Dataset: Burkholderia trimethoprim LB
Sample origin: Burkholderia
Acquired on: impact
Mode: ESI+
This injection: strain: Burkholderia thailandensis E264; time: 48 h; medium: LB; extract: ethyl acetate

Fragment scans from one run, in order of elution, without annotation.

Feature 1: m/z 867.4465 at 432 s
strong (>30%): 339.1883 551.2465
medium (5-30%): 340.1912 533.2368 552.2504
weak (<5%): 251.1362 255.1118 268.1511 341.1958 420.1520 438.1615 534.2391 553.2529 867.4470

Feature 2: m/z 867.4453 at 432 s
strong (>30%): 339.1880 551.2460
medium (5-30%): 340.1911 533.2355 552.2495
weak (<5%): 251.1354 255.1130 268.1505 341.1942 438.1627 534.2376 553.2521 867.4450

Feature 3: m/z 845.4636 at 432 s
strong (>30%): 255.1117 283.1068 511.2535
medium (5-30%): 227.1170 228.1580 229.1538 256.1152 284.1093 317.2061 380.1598 512.2574
weak (<5%): 228.1204 230.1577 381.1632 493.2427 513.2590 531.2778

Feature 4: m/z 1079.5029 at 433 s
strong (>30%): 551.2467 1079.5048
medium (5-30%): 251.1357 533.2382 552.2495
weak (<5%): 438.1638 534.2410 553.2553

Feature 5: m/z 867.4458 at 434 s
strong (>30%): 339.1884 551.2468
medium (5-30%): 340.1919 533.2366 552.2496
weak (<5%): 251.1364 268.1513 283.1080 438.1618 553.2526 867.4491

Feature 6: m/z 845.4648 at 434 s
strong (>30%): 255.1124 283.1071 511.2543
medium (5-30%): 227.1178 228.1583 229.1543 256.1153 284.1107 317.2065 380.1598 512.2571 531.2781
weak (<5%): 228.1184 230.1575 381.1645 493.2429 843.4013

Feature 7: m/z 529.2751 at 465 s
strong (>30%): 229.1543
medium (5-30%): 70.0645 160.0499 188.0448 206.0556 230.1567 273.1351 301.1275

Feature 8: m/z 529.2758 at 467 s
strong (>30%): 229.1538 273.1353
medium (5-30%): 70.0647 188.0449 206.0554 230.1577 274.1368 301.1294
weak (<5%): 160.0502 178.0604

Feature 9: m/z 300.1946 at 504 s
strong (>30%): 184.0748 282.1853 298.1805 300.1954
medium (5-30%): 157.0761 173.0835 174.0899 175.0873 185.0790 196.0776 197.0825 198.0902 199.0967 200.1064 210.0901 211.0983 224.1060 283.1887

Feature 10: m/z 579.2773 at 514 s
strong (>30%): 432.2113 579.2781
medium (5-30%): 235.1050 285.1205 335.1578 382.1730 433.2135
weak (<5%): 138.0522

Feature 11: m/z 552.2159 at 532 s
strong (>30%): 552.2170
medium (5-30%): 285.1581
weak (<5%): 395.2278

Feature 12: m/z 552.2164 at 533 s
strong (>30%): 552.2163
medium (5-30%): 285.1562
weak (<5%): 181.0963 395.2291 486.2565 490.2168 506.2280

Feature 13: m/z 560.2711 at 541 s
strong (>30%): 356.2079 428.2279
medium (5-30%): 167.1422 168.1451 232.0824 242.0665 244.0819 260.0775 262.0929 357.2100 410.2184 429.2310 560.2730
weak (<5%): 83.0848 97.1005 188.0566 190.0705 398.2194

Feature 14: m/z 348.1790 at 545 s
strong (>30%): 158.0594 159.0675 170.0595 174.0541 184.0754 200.0697 202.0849 272.1643 315.1864 333.1992 348.1784
medium (5-30%): 120.0791 130.0641 146.0584

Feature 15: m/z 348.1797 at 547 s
strong (>30%): 158.0588 170.0588 202.0853 272.1635 314.1732 315.1881 333.1988
medium (5-30%): 130.0641 159.0662 172.0743 174.0546 184.0740 185.0774 188.0686 200.0688 239.0843 348.1790

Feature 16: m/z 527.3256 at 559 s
strong (>30%): 256.1691 272.1638
medium (5-30%): 257.1724 273.1674

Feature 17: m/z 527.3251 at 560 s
strong (>30%): 256.1685 272.1635
medium (5-30%): 257.1721 273.1670

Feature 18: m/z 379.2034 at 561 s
strong (>30%): 379.2034
medium (5-30%): 267.0781 268.0874 272.0515 303.1877

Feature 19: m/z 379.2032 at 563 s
strong (>30%): 379.2031
medium (5-30%): 267.0794 268.0869 272.0523
weak (<5%): 300.0454 317.0483 340.6829

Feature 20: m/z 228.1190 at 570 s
strong (>30%): 216.6116
medium (5-30%): 140.0375 201.5868 207.6063 208.1066 208.5967 217.1136 225.6167
weak (<5%): 217.6135

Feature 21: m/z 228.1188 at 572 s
strong (>30%): 208.1074 217.1128
medium (5-30%): 140.0379 192.0891

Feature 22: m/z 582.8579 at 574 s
strong (>30%): 395.2328 395.7343 404.2380 582.8575
medium (5-30%): 396.2349 404.7407 405.2408
weak (<5%): 376.2589

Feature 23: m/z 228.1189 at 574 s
strong (>30%): 208.1075 217.1128
medium (5-30%): 140.0367 158.0474 192.0916

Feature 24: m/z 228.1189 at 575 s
strong (>30%): 208.1075 217.1130
medium (5-30%): 140.0374 158.0477 164.0362 226.1188

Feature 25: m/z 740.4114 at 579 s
strong (>30%): 664.3951 740.4113
medium (5-30%): 364.0995 365.1026 448.2466 665.4006
weak (<5%): 346.0889 398.2395 449.2486 666.4003

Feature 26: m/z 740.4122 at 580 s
strong (>30%): 664.3968 740.4124
medium (5-30%): 448.2463 665.3996
weak (<5%): 364.1015 398.2390 449.2479 528.3454 666.4023

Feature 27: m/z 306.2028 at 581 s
strong (>30%): 306.2032
medium (5-30%): 217.1069
weak (<5%): 118.9975

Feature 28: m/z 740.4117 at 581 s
strong (>30%): 664.3969 740.4122
medium (5-30%): 448.2452 449.2500 665.3991
weak (<5%): 123.0652 176.1027 206.1148 241.1219 286.1416 313.1646 314.1736 364.0984 380.2182 528.3446 652.3589 666.4040

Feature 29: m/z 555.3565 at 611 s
strong (>30%): 270.1844 286.1795
medium (5-30%): 271.1880 287.1830

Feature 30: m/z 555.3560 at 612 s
strong (>30%): 270.1845 286.1795
medium (5-30%): 271.1876 287.1827

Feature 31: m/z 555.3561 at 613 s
strong (>30%): 270.1846 286.1794
medium (5-30%): 271.1880 287.1832

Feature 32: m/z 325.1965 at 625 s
strong (>30%): 325.1980
medium (5-30%): 167.0593 183.0667 184.0739 185.0710 268.1686 280.1441
weak (<5%): 173.0831 197.0834

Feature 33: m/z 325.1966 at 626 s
strong (>30%): 325.1980
medium (5-30%): 167.0591 173.0829 185.0705 268.1690 280.1448
weak (<5%): 183.0677

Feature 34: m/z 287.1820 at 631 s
strong (>30%): 158.0598 159.0666 184.0741 198.0902 287.1835
medium (5-30%): 130.0652 132.0434 144.0439 146.0592 160.0731 162.0541 172.0753 173.0833 174.0538 175.0627 185.0818 188.0693 212.1055

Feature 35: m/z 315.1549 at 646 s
strong (>30%): 184.0743 282.1842 315.1558
medium (5-30%): 132.0435 145.0514 146.0590 158.0593 172.0742 174.0544 185.0789 186.0901 192.0643 196.0751 197.0822 198.0903 256.1687 257.1743 283.1878

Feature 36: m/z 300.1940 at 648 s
strong (>30%): 298.1800 300.1954
medium (5-30%): 130.0653 144.0795 172.0754 173.0821 184.0750 196.0752 198.0902 200.0689 210.0899 212.1062
weak (<5%): 146.0593 158.0589 183.0669 186.0901 189.0772 197.0796

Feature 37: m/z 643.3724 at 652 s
strong (>30%): 298.1792 330.2054
medium (5-30%): 272.1642 299.1825 314.1741 331.2085
weak (<5%): 300.1870

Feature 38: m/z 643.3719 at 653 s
strong (>30%): 298.1798 330.2063
medium (5-30%): 272.1629 299.1833 314.1747 331.2102
weak (<5%): 200.0703 315.1777

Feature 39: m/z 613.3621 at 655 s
strong (>30%): 272.1644 300.1957 314.1749
medium (5-30%): 273.1693 301.1985 315.1781

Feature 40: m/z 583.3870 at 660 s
strong (>30%): 284.1998 300.1947
medium (5-30%): 285.2030 301.1982

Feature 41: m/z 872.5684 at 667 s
strong (>30%): 306.1817
medium (5-30%): 307.1849 324.1927 589.3749 590.3783

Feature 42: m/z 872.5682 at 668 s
strong (>30%): 306.1816
medium (5-30%): 307.1848 324.1931 589.3741 590.3786

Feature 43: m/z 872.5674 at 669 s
strong (>30%): 306.1816
medium (5-30%): 307.1854 324.1923 589.3742 590.3779

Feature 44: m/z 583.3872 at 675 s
strong (>30%): 284.2001 300.1949
medium (5-30%): 285.2039 301.1987

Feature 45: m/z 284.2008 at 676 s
strong (>30%): 173.0831 284.2008
medium (5-30%): 144.0797 172.0747 174.0866 184.0746 186.0901 198.0902
weak (<5%): 118.0641 130.0641 145.0860 185.0791 187.0967 199.0962 200.1055 212.1060 213.1122 214.1210

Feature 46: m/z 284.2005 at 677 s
strong (>30%): 173.0832 284.2011
medium (5-30%): 144.0800 174.0869 184.0748 186.0905 198.0905
weak (<5%): 118.0644 130.0643 145.0862 172.0749 185.0794 187.0970 199.0967 200.1058 212.1063 213.1125 214.1216

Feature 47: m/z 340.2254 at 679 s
strong (>30%): 340.2276
medium (5-30%): 125.0594 187.0989 212.1052 226.1208 338.1728
weak (<5%): 186.0904 198.0915 229.1078

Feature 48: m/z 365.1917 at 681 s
strong (>30%): 365.1933
medium (5-30%): 113.0956 132.0431 144.0801 146.0597 158.0604

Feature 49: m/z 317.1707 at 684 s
strong (>30%): 120.0799 166.0855 317.1714

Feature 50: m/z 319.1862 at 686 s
strong (>30%): 120.0801 166.0855 319.1876
weak (<5%): 103.0537 121.0839 155.1413 167.0882

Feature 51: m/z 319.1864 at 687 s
strong (>30%): 120.0798 319.1874
medium (5-30%): 166.0855
weak (<5%): 275.1842

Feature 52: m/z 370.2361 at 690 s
strong (>30%): 284.2003
medium (5-30%): 173.0814 187.0986 285.2038 296.2018 326.2118 340.2263 368.2221
weak (<5%): 186.0896

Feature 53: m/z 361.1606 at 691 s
strong (>30%): 361.1617

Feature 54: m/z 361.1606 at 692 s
strong (>30%): 361.1608

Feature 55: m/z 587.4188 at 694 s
strong (>30%): 286.2152 302.2104
medium (5-30%): 284.1996 287.2188 300.1957 303.2144
weak (<5%): 285.2028

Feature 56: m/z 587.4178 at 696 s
strong (>30%): 286.2159 302.2107
medium (5-30%): 284.1996 287.2192 300.1955 303.2134
weak (<5%): 285.2026 301.1982

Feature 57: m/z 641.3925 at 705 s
strong (>30%): 286.1795 314.2108 328.1901
medium (5-30%): 287.1831 315.2146 329.1934
weak (<5%): 316.2171

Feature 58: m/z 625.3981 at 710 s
strong (>30%): 298.2155
medium (5-30%): 286.1792 299.2188 328.1901
weak (<5%): 287.1831 329.1931

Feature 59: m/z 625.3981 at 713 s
strong (>30%): 298.2153
medium (5-30%): 286.1791 299.2185 328.1897
weak (<5%): 287.1825 329.1928

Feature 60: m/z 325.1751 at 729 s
strong (>30%): 284.2001 325.1764
medium (5-30%): 173.0824 285.2036
weak (<5%): 174.0882 186.0909

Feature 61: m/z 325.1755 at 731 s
strong (>30%): 284.2001 325.1768
medium (5-30%): 173.0827 285.2040

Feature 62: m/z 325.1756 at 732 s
strong (>30%): 284.2004 325.1762
medium (5-30%): 173.0825 285.2032
weak (<5%): 186.0894 198.0910 286.1793

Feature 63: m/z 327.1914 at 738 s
strong (>30%): 288.1955 327.1927
medium (5-30%): 159.0669 162.0541 172.0745 173.0821 197.1053 284.2008 286.1797 287.1828 325.1757
weak (<5%): 186.0894

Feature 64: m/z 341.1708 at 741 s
strong (>30%): 341.1712
medium (5-30%): 286.1788 300.1955
weak (<5%): 184.0732

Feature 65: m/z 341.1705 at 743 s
strong (>30%): 300.1945 341.1719
medium (5-30%): 172.0752 173.0824 198.0899 286.1805 301.1979
weak (<5%): 144.0795 159.0664 160.0742 174.0905 176.0696 184.0758 186.0908 202.0849 212.1060

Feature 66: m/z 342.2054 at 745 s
strong (>30%): 300.1957 301.1982 342.2066
medium (5-30%): 172.0747 173.0822 174.0896 176.0697 198.0903
weak (<5%): 144.0799 158.0591 160.0747 184.0746 186.0904 199.0965 202.0853 212.1061 216.1009 302.2014

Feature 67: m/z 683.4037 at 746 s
strong (>30%): 300.1951 342.2055
medium (5-30%): 301.1985 343.2089
weak (<5%): 344.2119

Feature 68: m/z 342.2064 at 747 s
strong (>30%): 300.1961 301.1978 342.2066
medium (5-30%): 172.0745 173.0821 174.0893 176.0695 186.0903 198.0901 212.1059
weak (<5%): 144.0797 158.0589 160.0746 184.0746 199.0963 202.0851 216.1009 302.2007

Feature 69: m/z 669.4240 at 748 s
strong (>30%): 300.1946 328.2257 342.2051
medium (5-30%): 301.1982 329.2294 343.2084
weak (<5%): 330.2326

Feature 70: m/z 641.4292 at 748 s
strong (>30%): 300.1949 300.2311 342.2051
medium (5-30%): 301.1407 301.1988 301.2344 343.2090
weak (<5%): 298.2139

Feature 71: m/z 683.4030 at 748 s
strong (>30%): 300.1957 342.2061
medium (5-30%): 301.1988 343.2091
weak (<5%): 344.2122

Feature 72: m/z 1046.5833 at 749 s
strong (>30%): 364.1877 705.3875
medium (5-30%): 220.0724 221.0800 253.0699 282.1846 305.1741 365.1910 440.1740 702.3798 702.8803 706.3908 707.3936
weak (<5%): 198.0902 248.1038 283.1879 306.1778 703.3812

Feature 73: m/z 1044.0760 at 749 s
strong (>30%): 364.1879 705.3875
medium (5-30%): 282.1845 305.1745 365.1911 440.1741 702.3781 702.8802 706.3904
weak (<5%): 198.0906 221.0800 253.0702 283.1878 382.1980 703.3815 872.9799 873.4802 873.9824

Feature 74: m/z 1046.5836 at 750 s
strong (>30%): 364.1870 705.3861
medium (5-30%): 220.0721 221.0796 253.0697 282.1840 305.1737 365.1906 702.3779 702.8793 706.3893 707.3929
weak (<5%): 198.0901 248.1034 283.1878 306.1775 440.1734 703.3810
